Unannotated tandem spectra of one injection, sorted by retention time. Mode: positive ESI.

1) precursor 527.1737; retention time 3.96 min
82.9199 11
85.0291 12
95.0942 9
125.9308 7
131.0493 8
137.0598 46
138.0634 16
151.0759 45
152.0791 20
163.0757 12
175.0754 16
176.0786 18
272.1018 12
273.1108 19
274.1163 37
282.1193 9
297.1133 11
299.1278 31
300.1313 93
317.1017 11
317.1385 208
318.1421 444
333.7981 19
333.8317 14
527.1736 999

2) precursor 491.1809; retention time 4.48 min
130.1573 16
132.9207 13
221.1792 13
237.0302 17
347.1381 999
365.1508 86
377.3424 15
389.1487 294
407.1588 16
431.1595 325
491.1877 39

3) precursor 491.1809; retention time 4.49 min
67.9146 28
73.8817 35
79.8995 31
92.9997 36
149.0212 80
347.1008 35
347.1380 999
365.0848 69
365.1478 89
389.1484 320
431.1594 342
491.1874 214

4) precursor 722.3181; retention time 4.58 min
55.9352 38
81.0707 37
87.9839 26
97.8549 30
160.0560 33
167.0703 38
215.9722 93
226.0643 62
233.9824 111
244.0765 43
251.9914 47
262.0877 46
268.0758 124
286.0863 140
292.0764 35
294.0919 36
300.1016 33
322.0875 154
340.0974 415
352.0962 88
370.1078 999
388.1182 954
648.3704 30

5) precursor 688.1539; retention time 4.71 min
65.0204 42
75.0223 43
97.1314 43
229.7577 50
353.9197 46
357.0268 109
375.0391 519
385.7687 48
393.0501 136
394.8595 49
501.0709 133
647.1304 456
665.1404 999
688.1547 59

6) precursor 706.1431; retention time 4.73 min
79.9449 25
82.9361 35
177.0543 69
234.9906 95
277.0009 49
291.0177 47
301.0018 36
305.0322 55
357.0062 46
375.0147 204
393.0274 157
399.0168 43
416.0245 30
417.0257 260
429.0257 236
431.0418 230
441.0250 79
443.0424 285
453.0273 104
459.0406 199
467.0481 63
471.0352 43
501.0448 45
503.0646 108
519.0584 999
665.1152 75
683.1280 93

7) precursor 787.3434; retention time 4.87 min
233.0870 20
251.0954 23
269.1067 29
279.2501 10
293.1064 370
311.1163 113
353.1252 10
413.1487 999
431.1594 216
454.1729 19
610.6827 10
673.9625 12
787.3445 21

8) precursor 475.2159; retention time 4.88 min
52.9727 28
85.9650 27
250.1496 34
363.0905 178
475.2156 999

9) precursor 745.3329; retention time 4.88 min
79.0141 28
125.1470 32
128.8396 29
233.0876 45
251.0955 65
269.1049 45
293.1059 420
311.1161 127
333.8169 51
333.8505 77
333.8876 39
333.9347 36
351.1628 32
413.1482 999
431.1602 236
601.1140 36
670.3372 44

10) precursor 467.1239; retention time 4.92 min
50.9211 13
53.0772 13
65.9520 16
71.0100 15
128.9271 17
180.0876 20
201.1646 19
237.0279 28
239.2352 18
246.7388 21
323.0805 999
333.8236 39
333.8607 43
341.0909 525
365.0909 560
383.1013 86
407.1011 168
442.9834 19

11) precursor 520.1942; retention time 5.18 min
82.9047 86
251.1728 72
296.1052 143
299.0634 87
300.0654 114
309.1128 227
314.1150 999
322.1194 105
333.8608 133
333.8937 87
339.1220 355
340.1293 153
341.1367 86
342.1459 968
357.1343 182
358.1430 115
369.1336 132
386.1364 214
419.3501 75
446.9267 88
520.1952 710

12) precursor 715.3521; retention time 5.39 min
82.9255 42
239.0079 28
279.9896 39
310.9752 36
333.8465 38
333.8812 86
333.9335 34
469.2044 125
487.2143 118
490.2650 31
651.1647 33
655.5521 34
670.4035 52
671.3236 36
697.3392 45
715.3515 999

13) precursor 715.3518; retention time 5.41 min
76.0562 25
128.0743 22
194.7680 27
250.7216 27
291.8096 24
469.2046 122
487.2168 101
651.1626 44
692.9189 28
715.3517 999

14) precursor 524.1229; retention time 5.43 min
72.0294 27
98.8625 30
105.0343 175
117.9295 26
121.1014 49
127.0386 28
133.8310 30
174.9691 68
227.0010 61
239.0236 38
249.0777 32
253.0523 41
277.0526 999
278.0648 30
279.0678 171
289.0529 154
291.0668 39
295.0619 63
299.9189 32
307.0630 244
321.1122 44
337.0339 51
337.0728 295
341.1378 101
349.0727 210
379.0836 79
393.0612 42
397.0950 333
415.1054 41
423.0728 35
479.8239 37
483.0972 78
513.4073 39

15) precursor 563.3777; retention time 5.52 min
85.0292 46
138.0630 41
177.0884 999
193.1199 99
207.0993 953
223.1304 512
242.0513 43
247.0530 44
253.1409 738
255.1378 49
283.1511 279
297.1850 321
299.1830 59
315.1955 221
329.1939 145
333.8521 65
333.8938 186
367.1169 231
369.2234 58
444.7686 49

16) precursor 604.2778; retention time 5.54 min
59.0037 14
105.0183 21
118.8904 19
127.0394 22
128.8866 18
172.1124 24
180.0690 21
201.0910 47
201.7592 21
233.7445 21
251.1785 29
254.1529 22
268.2065 253
286.2162 25
297.0227 20
297.1853 112
310.2160 72
490.2801 67
534.2700 999
558.2377 33
573.8536 23
576.2789 100

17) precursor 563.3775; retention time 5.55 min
92.9134 33
98.8845 44
175.0760 42
177.0886 970
192.1488 40
193.1201 62
207.0992 999
223.1304 509
226.1645 42
253.1409 731
255.1374 62
283.1505 199
297.1854 470
299.1841 55
315.1957 263
329.1942 178
335.0921 84
365.1021 59
406.0010 41

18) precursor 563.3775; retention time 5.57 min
59.0348 29
163.8838 43
177.0884 994
193.1196 114
207.0991 999
223.1301 459
225.1438 41
253.1411 619
283.1524 228
297.1856 62
299.1789 43
304.8314 44
312.3031 40
315.1964 146
329.1936 119
335.0909 107
365.1040 65
367.1193 75
457.2089 42

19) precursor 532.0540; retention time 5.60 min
121.0284 108
177.0886 114
210.9686 99
228.9786 88
252.9794 277
272.3152 62
274.9998 146
276.9802 79
288.9794 136
294.9899 93
300.9789 98
318.9890 327
328.9744 999
333.8756 109
333.9145 189
334.9857 93
337.0029 253
344.9695 106
345.9768 282
346.9822 545
355.0107 165
452.4530 65
455.0043 68
473.0151 64
491.0276 614
509.0338 254

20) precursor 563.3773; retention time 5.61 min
79.0294 41
177.0886 896
193.1195 114
207.0990 999
223.1302 574
253.1408 678
283.1505 210
297.1877 53
315.1958 96
329.1929 95
333.8881 117
333.9279 96
334.0202 36
369.2266 56
397.7412 41
552.6250 44

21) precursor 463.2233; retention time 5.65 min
123.0558 26
177.0883 13
191.1067 31
207.0987 43
253.1404 16
269.1357 20
283.1496 10
287.0551 999
463.2229 985

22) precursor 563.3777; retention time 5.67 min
59.0219 33
124.1611 33
129.0823 35
147.8321 33
177.0885 945
193.1195 118
193.8908 34
207.0990 999
223.1301 531
253.1407 742
283.1511 263
299.1831 39
329.1926 103
367.1184 50

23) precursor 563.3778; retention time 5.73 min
82.9166 48
177.0885 980
193.1202 90
207.0991 999
223.1304 606
253.1409 656
283.1510 239
297.1850 139
299.1843 60
315.1969 83
329.1929 122
333.8676 73
333.9052 154
556.0415 46

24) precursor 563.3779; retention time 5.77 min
56.9438 31
57.9028 36
58.0515 32
64.9409 34
177.0886 999
193.1198 108
207.0993 961
223.1306 535
253.1410 869
283.1518 165
299.1823 47
329.1934 121
367.1115 47

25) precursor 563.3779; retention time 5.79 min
100.0950 37
131.1064 64
172.9569 53
177.0885 999
193.1194 133
207.0992 920
223.1304 514
253.1407 726
283.1514 275
315.0866 150
329.1948 179
333.9182 130
333.9800 75
352.8175 43
437.8275 48

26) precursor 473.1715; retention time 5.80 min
55.9399 51
69.0706 133
87.0395 47
130.1013 45
149.0967 52
219.0193 66
329.1281 249
347.1379 856
347.8343 58
371.1368 69
389.1484 244
413.1482 166
427.7502 54
431.1551 56
473.1779 999

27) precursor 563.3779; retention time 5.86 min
50.0619 36
63.0418 33
82.9098 53
86.0235 33
177.0884 929
193.1199 97
207.0992 999
223.1304 578
253.1409 601
271.0727 46
283.1509 249
299.1843 74
329.1935 151
333.9193 181
335.0919 53

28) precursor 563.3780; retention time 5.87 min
57.9917 47
177.0886 979
193.1194 77
207.0991 999
223.1306 523
253.1409 781
283.1510 281
299.1834 68
311.8691 55
329.1925 124
333.9075 91
333.9498 148
494.9460 53

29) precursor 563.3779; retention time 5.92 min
80.0443 55
82.9132 52
96.8723 44
177.0887 993
193.1199 118
207.0991 999
214.0957 52
223.1304 538
225.9190 45
253.1407 787
283.1514 204
299.1830 92
329.1927 156
333.8972 80
333.9369 206
358.9383 53
426.4790 50
532.8826 53

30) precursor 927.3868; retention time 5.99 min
75.8802 54
174.9689 105
186.8844 65
215.9727 119
216.9794 107
233.9803 80
234.9895 93
252.9795 101
258.9902 216
275.9935 77
277.0009 264
282.9904 222
287.0974 93
301.0006 202
318.0033 313
319.0088 249
329.1041 75
347.1152 153
349.9939 84
365.1268 96
378.0248 102
389.1259 768
407.1361 465
431.1365 999
432.1376 77
438.3596 62
443.9260 67
491.1562 205
747.5580 130

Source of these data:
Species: Mentha x piperita
Acquired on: Orbitrap Fusion
Run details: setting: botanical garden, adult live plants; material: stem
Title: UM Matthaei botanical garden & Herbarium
